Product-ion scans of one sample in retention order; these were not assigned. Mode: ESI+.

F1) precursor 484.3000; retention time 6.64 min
408.105 (5), 410.100 (8), 412.138 (7), 414.140 (7), 444.088 (10), 445.090 (13), 446.082 (44), 447.088 (10), 448.075 (15), 449.082 (8), 450.113 (13), 481.034 (33), 481.316 (5), 482.058 (100)

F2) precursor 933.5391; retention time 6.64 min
444.083 (7), 445.084 (2), 446.086 (5), 476.030 (62), 477.034 (12), 478.029 (100), 479.033 (17), 480.026 (44), 481.029 (9), 481.057 (4), 482.058 (22), 483.062 (2), 484.054 (6)

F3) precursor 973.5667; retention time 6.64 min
444.084 (16), 476.030 (33), 478.028 (57), 480.061 (73), 481.065 (18), 482.059 (89), 483.060 (26), 484.056 (65), 516.037 (65), 517.040 (16), 518.037 (100), 519.038 (16), 520.033 (78), 521.036 (21)

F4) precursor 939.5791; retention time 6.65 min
444.085 (16), 446.082 (20), 448.085 (11), 476.028 (16), 478.028 (83), 479.030 (15), 480.027 (54), 480.060 (55), 481.030 (15), 481.063 (12), 482.059 (100), 483.063 (23), 484.060 (51), 485.059 (11)

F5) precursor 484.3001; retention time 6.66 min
408.113 (6), 409.116 (3), 410.104 (2), 411.117 (3), 444.089 (6), 445.080 (6), 446.082 (43), 447.093 (5), 448.080 (10), 449.082 (2), 450.113 (3), 481.029 (6), 481.066 (12), 482.059 (100)

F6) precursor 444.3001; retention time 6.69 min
173.062 (18), 194.047 (35), 196.048 (22), 236.055 (20), 246.084 (24), 364.095 (72), 366.098 (50), 367.098 (26), 368.088 (17), 369.091 (18), 404.246 (19), 410.126 (63), 411.134 (20), 442.070 (100)

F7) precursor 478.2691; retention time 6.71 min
147.115 (7), 186.003 (7), 342.786 (7), 423.480 (7), 434.260 (14), 438.031 (8), 442.071 (20), 442.985 (8), 443.068 (12), 444.085 (100), 445.086 (42), 446.082 (89), 475.308 (8), 476.028 (95)

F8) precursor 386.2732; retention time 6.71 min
95.087 (71), 114.087 (74), 131.087 (72), 136.074 (86), 221.163 (68), 267.115 (66), 279.213 (78), 307.215 (68), 327.826 (88), 343.180 (82), 351.270 (82), 364.113 (86), 367.313 (69), 384.061 (100)

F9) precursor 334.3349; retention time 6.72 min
115.014 (49), 157.071 (49), 160.083 (59), 166.080 (78), 195.039 (52), 202.968 (53), 207.093 (49), 211.182 (88), 258.277 (100), 286.990 (49), 291.198 (100), 296.177 (73), 332.229 (55), 332.331 (93)

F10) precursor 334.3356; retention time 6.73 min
91.054 (58), 105.066 (55), 109.099 (66), 147.076 (55), 160.088 (67), 179.081 (58), 197.100 (62), 227.130 (57), 230.830 (76), 256.182 (100), 270.089 (67), 272.281 (59), 298.186 (59), 317.224 (66)

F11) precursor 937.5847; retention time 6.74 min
444.085 (97), 445.087 (24), 446.083 (63), 447.086 (13), 448.080 (14), 476.028 (11), 478.037 (17), 479.042 (6), 480.059 (97), 481.062 (24), 482.059 (100), 483.061 (15), 484.056 (28), 485.060 (4)

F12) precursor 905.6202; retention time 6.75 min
410.125 (39), 442.180 (23), 444.084 (87), 444.181 (32), 445.087 (28), 446.090 (100), 447.090 (26), 448.099 (74), 449.112 (23), 450.106 (31), 480.058 (59), 482.057 (80), 484.055 (26), 486.066 (17)

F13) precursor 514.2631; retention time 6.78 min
440.262 (3), 441.287 (4), 442.282 (7), 442.782 (3), 443.278 (3), 476.253 (72), 477.257 (33), 478.251 (100), 479.257 (23), 480.252 (48), 481.255 (10), 482.253 (4), 482.280 (9), 512.247 (49)

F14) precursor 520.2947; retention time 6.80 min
236.120 (18), 443.290 (33), 444.296 (29), 480.251 (45), 481.252 (38), 481.294 (36), 482.283 (100), 483.289 (28), 484.281 (56), 485.285 (25), 517.248 (32), 517.611 (85), 518.280 (94), 518.613 (45)

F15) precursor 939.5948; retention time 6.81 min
444.084 (53), 445.088 (12), 446.085 (56), 447.086 (14), 448.081 (16), 478.046 (56), 479.046 (16), 480.048 (100), 481.050 (18), 482.054 (84), 483.060 (20), 484.065 (40), 485.068 (7), 486.075 (15)

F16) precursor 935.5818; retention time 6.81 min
444.084 (53), 445.087 (10), 446.084 (27), 448.095 (13), 474.008 (6), 476.025 (10), 478.047 (98), 479.052 (17), 480.048 (100), 481.051 (22), 482.057 (53), 483.060 (8), 484.059 (13), 514.003 (9)

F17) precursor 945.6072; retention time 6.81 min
444.084 (30), 446.083 (59), 447.086 (50), 448.088 (50), 449.085 (16), 450.079 (18), 480.050 (47), 481.048 (20), 482.058 (81), 483.058 (43), 484.064 (95), 485.073 (30), 486.068 (100), 488.074 (24)

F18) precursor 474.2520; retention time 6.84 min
122.062 (68), 175.112 (53), 202.857 (53), 230.039 (49), 334.089 (62), 336.176 (48), 353.092 (55), 412.323 (63), 426.035 (48), 439.066 (57), 439.166 (48), 442.075 (100), 454.323 (49), 462.164 (55)

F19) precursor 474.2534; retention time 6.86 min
190.053 (61), 195.017 (58), 243.242 (46), 270.051 (58), 275.096 (52), 310.948 (48), 407.281 (56), 410.040 (54), 428.487 (62), 428.882 (48), 436.681 (51), 440.040 (100), 442.061 (51), 472.315 (84)

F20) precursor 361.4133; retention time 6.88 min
103.017 (9), 120.077 (8), 181.079 (13), 194.027 (17), 194.050 (11), 236.068 (13), 272.170 (11), 284.104 (9), 286.309 (14), 305.042 (10), 320.075 (11), 322.087 (22), 328.133 (9), 359.216 (100)

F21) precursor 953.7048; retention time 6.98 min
414.156 (21), 416.153 (16), 450.132 (27), 451.141 (6), 452.129 (31), 453.134 (9), 454.126 (11), 486.110 (73), 487.112 (27), 488.107 (100), 489.110 (32), 490.103 (50), 491.105 (14), 492.102 (11)

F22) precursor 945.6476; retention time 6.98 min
414.156 (23), 416.153 (18), 444.081 (9), 446.084 (15), 450.132 (42), 452.131 (19), 480.050 (11), 482.057 (24), 484.069 (16), 486.108 (100), 487.111 (18), 488.106 (63), 489.110 (18), 490.101 (26)

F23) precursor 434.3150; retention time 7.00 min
119.084 (24), 183.007 (23), 194.049 (72), 195.053 (24), 207.096 (38), 223.124 (31), 224.109 (25), 252.869 (27), 352.181 (25), 362.149 (26), 390.047 (26), 397.015 (36), 400.076 (100), 402.068 (98)

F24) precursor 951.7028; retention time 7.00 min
414.154 (19), 416.152 (16), 448.096 (10), 450.131 (41), 452.129 (38), 453.137 (14), 454.128 (12), 484.071 (20), 486.109 (84), 487.109 (39), 488.107 (100), 489.109 (25), 490.105 (70), 491.106 (10)

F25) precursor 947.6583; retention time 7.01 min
414.153 (20), 446.091 (22), 450.132 (38), 452.130 (25), 480.057 (26), 482.068 (60), 483.078 (24), 484.073 (46), 485.076 (17), 486.109 (100), 487.110 (23), 488.105 (97), 489.109 (25), 490.105 (32)

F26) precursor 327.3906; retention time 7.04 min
97.079 (73), 119.086 (71), 120.083 (100), 129.065 (76), 144.062 (85), 172.074 (71), 185.213 (75), 230.864 (71), 233.192 (86), 248.155 (80), 257.146 (75), 272.056 (93), 285.280 (93), 311.342 (76)

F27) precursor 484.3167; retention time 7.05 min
444.087 (13), 446.101 (100), 447.103 (23), 448.099 (80), 449.102 (17), 450.097 (30), 451.102 (4), 452.098 (3), 452.143 (3), 481.063 (3), 481.259 (3), 482.011 (3), 482.071 (31), 482.524 (2)

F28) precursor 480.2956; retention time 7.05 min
111.041 (7), 342.127 (9), 421.142 (7), 442.070 (11), 444.087 (39), 445.085 (10), 446.100 (100), 447.102 (29), 448.099 (83), 464.207 (7), 477.358 (9), 478.033 (25), 478.101 (8), 478.318 (15)

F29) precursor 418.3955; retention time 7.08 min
109.100 (32), 139.031 (39), 188.023 (36), 207.071 (34), 221.119 (35), 318.094 (35), 329.147 (37), 336.235 (39), 344.154 (32), 372.657 (41), 379.188 (43), 382.210 (100), 384.205 (53), 386.080 (57)

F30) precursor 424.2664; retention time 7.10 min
117.070 (3), 157.037 (6), 329.108 (4), 384.222 (5), 386.080 (84), 387.082 (23), 388.077 (100), 389.082 (23), 390.076 (26), 391.077 (13), 392.076 (4), 394.096 (4), 422.051 (6), 422.183 (6)

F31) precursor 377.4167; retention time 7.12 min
141.028 (25), 179.101 (31), 191.102 (24), 215.127 (25), 223.125 (38), 249.152 (57), 261.146 (27), 279.153 (100), 280.159 (26), 313.131 (25), 359.082 (24), 362.244 (24), 375.209 (31), 375.244 (43)

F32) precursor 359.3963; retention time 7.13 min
103.982 (71), 133.102 (92), 135.048 (88), 171.141 (98), 187.001 (80), 193.117 (86), 213.063 (88), 220.061 (100), 288.931 (95), 307.139 (75), 321.146 (75), 322.088 (80), 324.075 (95), 335.178 (95)

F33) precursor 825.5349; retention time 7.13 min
386.080 (49), 387.084 (17), 388.079 (70), 389.081 (18), 390.074 (24), 391.078 (9), 392.070 (4), 422.057 (38), 423.061 (14), 424.055 (100), 425.057 (18), 426.050 (43), 427.057 (6), 428.047 (13)

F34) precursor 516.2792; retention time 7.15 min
243.149 (4), 393.177 (3), 410.076 (4), 471.216 (3), 478.046 (93), 479.047 (14), 480.044 (100), 481.048 (26), 481.214 (3), 482.041 (62), 483.043 (9), 484.045 (9), 514.020 (15), 514.115 (10)

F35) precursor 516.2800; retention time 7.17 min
478.047 (71), 479.050 (15), 480.045 (100), 481.048 (25), 482.043 (36), 483.045 (6), 484.069 (6), 514.025 (11)

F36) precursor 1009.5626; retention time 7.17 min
478.047 (52), 479.051 (18), 480.045 (83), 481.047 (26), 482.043 (36), 484.070 (11), 514.025 (56), 515.026 (16), 516.022 (100), 517.025 (23), 518.019 (60), 519.023 (17), 520.017 (16), 520.050 (14)

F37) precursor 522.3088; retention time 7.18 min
448.096 (21), 481.047 (26), 482.041 (100), 483.043 (36), 484.043 (95), 484.071 (95), 485.048 (37), 485.069 (32), 486.069 (93), 487.075 (19), 488.077 (17), 519.026 (17), 520.018 (56), 520.048 (44)

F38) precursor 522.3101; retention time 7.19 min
443.034 (14), 448.095 (11), 481.043 (14), 482.040 (79), 483.043 (32), 484.042 (76), 484.073 (100), 485.046 (33), 485.080 (28), 486.070 (44), 487.075 (23), 488.071 (17), 519.026 (8), 520.050 (54)

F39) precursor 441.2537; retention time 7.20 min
106.064 (9), 151.075 (7), 235.067 (9), 247.102 (7), 329.114 (8), 353.205 (8), 365.078 (12), 367.069 (8), 403.064 (30), 404.065 (16), 405.051 (19), 406.056 (14), 421.182 (9), 439.035 (100)

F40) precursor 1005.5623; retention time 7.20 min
429.255 (15), 478.047 (90), 479.050 (25), 480.043 (100), 481.049 (25), 482.039 (43), 482.077 (14), 514.024 (89), 515.024 (19), 516.022 (82), 517.022 (27), 518.016 (41), 519.024 (11), 520.049 (14)

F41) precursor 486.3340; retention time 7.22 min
149.096 (9), 194.042 (9), 302.934 (9), 377.218 (11), 411.152 (9), 446.075 (13), 448.115 (42), 449.117 (28), 450.113 (75), 452.093 (9), 452.132 (9), 454.017 (11), 483.068 (15), 484.092 (100)

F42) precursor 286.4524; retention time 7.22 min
98.999 (28), 117.069 (33), 130.982 (27), 141.160 (24), 147.115 (25), 169.083 (25), 183.041 (30), 207.130 (30), 230.021 (25), 231.031 (53), 239.024 (34), 248.056 (31), 269.269 (30), 284.328 (100)

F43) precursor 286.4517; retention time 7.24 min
91.053 (26), 95.062 (30), 132.063 (27), 143.086 (28), 167.993 (26), 191.008 (26), 193.049 (31), 203.782 (27), 211.066 (39), 246.102 (32), 268.299 (26), 278.184 (31), 279.011 (34), 284.331 (100)

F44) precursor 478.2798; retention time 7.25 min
174.999 (15), 207.191 (14), 215.051 (14), 299.026 (16), 321.256 (16), 434.259 (23), 444.082 (100), 445.084 (56), 446.089 (31), 450.687 (20), 461.044 (17), 475.333 (25), 476.029 (29), 476.128 (21)

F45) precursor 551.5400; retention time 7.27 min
156.056 (82), 171.053 (87), 259.038 (82), 276.166 (73), 379.180 (78), 391.207 (75), 456.046 (100), 461.227 (73), 465.842 (70), 474.683 (87), 523.270 (94), 533.257 (91), 534.263 (84), 549.263 (81)

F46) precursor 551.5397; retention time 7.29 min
125.015 (22), 153.144 (25), 221.116 (24), 288.935 (24), 423.055 (22), 444.675 (23), 461.229 (34), 461.263 (35), 484.098 (25), 523.266 (35), 524.275 (24), 533.255 (100), 536.253 (28), 548.832 (47)

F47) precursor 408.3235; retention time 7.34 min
235.046 (2), 334.170 (5), 365.041 (3), 368.094 (3), 369.116 (3), 370.146 (24), 371.149 (7), 372.143 (29), 373.143 (9), 374.139 (9), 391.325 (3), 406.065 (5), 406.123 (100), 406.210 (9)

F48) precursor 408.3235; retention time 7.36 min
196.062 (4), 200.067 (2), 334.167 (7), 343.224 (3), 368.083 (2), 370.144 (37), 371.147 (8), 372.142 (30), 373.144 (9), 374.036 (2), 374.142 (10), 406.122 (100), 406.206 (3)

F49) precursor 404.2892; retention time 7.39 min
100.995 (13), 196.061 (16), 198.060 (14), 238.073 (24), 324.079 (19), 362.082 (14), 366.106 (34), 367.085 (27), 368.110 (47), 369.085 (17), 370.141 (38), 371.147 (13), 372.146 (30), 402.092 (100)

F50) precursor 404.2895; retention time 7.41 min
194.048 (32), 196.045 (18), 271.098 (30), 273.099 (18), 309.071 (18), 324.100 (19), 326.097 (18), 330.136 (22), 332.129 (17), 366.112 (100), 368.111 (91), 369.112 (24), 370.109 (18), 402.088 (65)

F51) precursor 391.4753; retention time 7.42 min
109.964 (51), 133.097 (48), 150.035 (55), 199.142 (59), 200.036 (46), 203.005 (47), 223.128 (88), 227.100 (47), 227.145 (50), 251.059 (54), 333.166 (50), 337.103 (47), 354.095 (100), 371.666 (57)

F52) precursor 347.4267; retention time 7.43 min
107.968 (60), 129.078 (48), 139.959 (50), 170.106 (47), 183.119 (60), 189.118 (51), 195.128 (51), 212.079 (47), 215.069 (63), 304.251 (51), 345.022 (48), 345.231 (100), 345.351 (48), 345.687 (69)

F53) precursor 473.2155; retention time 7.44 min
145.071 (4), 206.061 (4), 248.070 (5), 347.169 (5), 396.189 (5), 399.016 (7), 435.005 (36), 436.009 (15), 437.002 (100), 438.006 (18), 438.995 (28), 440.005 (10), 440.992 (7), 470.979 (32)

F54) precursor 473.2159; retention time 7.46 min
293.904 (7), 313.060 (7), 337.999 (7), 385.791 (8), 397.022 (7), 420.994 (7), 435.003 (68), 436.010 (32), 437.003 (100), 438.008 (12), 438.999 (70), 439.997 (18), 470.981 (44), 471.035 (10)

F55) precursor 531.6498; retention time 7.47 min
139.040 (100), 154.049 (80), 184.087 (72), 288.935 (74), 336.263 (87), 360.844 (82), 389.022 (75), 390.086 (72), 392.030 (72), 431.445 (85), 459.098 (75), 462.100 (77), 519.708 (74), 529.314 (75)

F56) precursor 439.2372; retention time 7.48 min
106.918 (12), 175.005 (16), 196.061 (14), 198.071 (12), 239.095 (10), 366.106 (12), 371.159 (12), 402.090 (65), 404.089 (100), 405.094 (14), 406.084 (29), 407.080 (12), 437.017 (79), 437.237 (14)

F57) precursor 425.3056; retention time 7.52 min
95.093 (7), 129.068 (7), 160.058 (7), 362.202 (7), 382.014 (7), 386.679 (6), 387.120 (100), 388.077 (10), 388.123 (41), 389.118 (56), 390.122 (32), 391.111 (7), 392.091 (10), 423.096 (15)

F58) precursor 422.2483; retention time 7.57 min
134.973 (11), 139.030 (14), 157.037 (11), 160.993 (13), 162.987 (10), 224.037 (10), 384.044 (16), 386.038 (27), 387.045 (12), 387.119 (100), 388.077 (13), 388.122 (19), 389.116 (52), 390.067 (11)

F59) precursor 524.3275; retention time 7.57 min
450.111 (24), 451.119 (15), 452.111 (15), 484.095 (18), 485.098 (13), 486.090 (100), 487.096 (37), 488.088 (72), 489.089 (12), 490.087 (11), 521.079 (10), 522.069 (26), 522.204 (18), 522.589 (23)

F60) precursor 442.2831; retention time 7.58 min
194.049 (10), 196.045 (15), 198.038 (8), 362.081 (9), 402.088 (26), 403.059 (10), 403.093 (10), 404.087 (100), 405.052 (8), 405.091 (28), 406.084 (53), 407.087 (18), 408.083 (10), 440.064 (27)

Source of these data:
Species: Cyanobacteria
Instrument: maXis
Preparation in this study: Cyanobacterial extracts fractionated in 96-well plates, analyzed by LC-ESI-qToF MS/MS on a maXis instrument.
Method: LC-ESI-qToF MS/MS, maXis
Data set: Cyanobacteria
